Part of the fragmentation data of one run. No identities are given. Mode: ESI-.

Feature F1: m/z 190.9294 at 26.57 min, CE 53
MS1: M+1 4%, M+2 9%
strong (>30%): 53.6776 59.8859 102.9503

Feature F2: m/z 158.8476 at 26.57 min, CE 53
strong (>30%): 61.1040 75.7609 76.6383 97.1293 122.8410 136.5344 158.8485

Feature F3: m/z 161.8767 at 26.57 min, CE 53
strong (>30%): 50.2848 51.7486 65.7373 97.9924 108.5952 143.8658 161.8765

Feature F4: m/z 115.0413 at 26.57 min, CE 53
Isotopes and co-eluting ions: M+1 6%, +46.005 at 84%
strong (>30%): 51.2380 61.1661 62.5831 75.7438 86.5096

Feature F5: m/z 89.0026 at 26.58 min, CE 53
strong (>30%): 71.0139 87.0093
medium (5-30%): 72.9933

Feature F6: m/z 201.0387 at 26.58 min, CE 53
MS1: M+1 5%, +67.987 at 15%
strong (>30%): 50.0629 63.9970 89.0254 151.9805
medium (5-30%): 68.0835

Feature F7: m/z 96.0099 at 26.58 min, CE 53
strong (>30%): 50.0030 56.3866 59.9233 68.0141 94.2467

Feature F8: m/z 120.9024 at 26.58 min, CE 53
strong (>30%): 51.3605 58.5398 61.3956 64.9052

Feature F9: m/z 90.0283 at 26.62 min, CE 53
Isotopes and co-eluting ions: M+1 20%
strong (>30%): 90.0285
medium (5-30%): 57.0832 66.9396 67.4299 88.4972
weak (<5%): 52.2330

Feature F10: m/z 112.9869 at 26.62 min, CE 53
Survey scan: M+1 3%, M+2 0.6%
strong (>30%): 68.9958
medium (5-30%): 61.9620 65.0608 86.0505

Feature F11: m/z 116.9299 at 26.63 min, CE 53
strong (>30%): 99.9272 116.9299
medium (5-30%): 102.8517

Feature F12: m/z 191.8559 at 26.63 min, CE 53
strong (>30%): 50.1027 61.0706 62.2214 84.3980 117.5390 118.1237

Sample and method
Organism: Rattus norvegicus
Acquired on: Thermo Q Exactive Orbitrap
Sample: material: serum; time: 3 weeks treatment; health: chronic social isolation (depression model); treatment: vehicle (saline); group: Chronic social isolation; chromatography: HILIC; SeQuant ZIC-HILIC (150 x 2.1mm,5um)
Dataset: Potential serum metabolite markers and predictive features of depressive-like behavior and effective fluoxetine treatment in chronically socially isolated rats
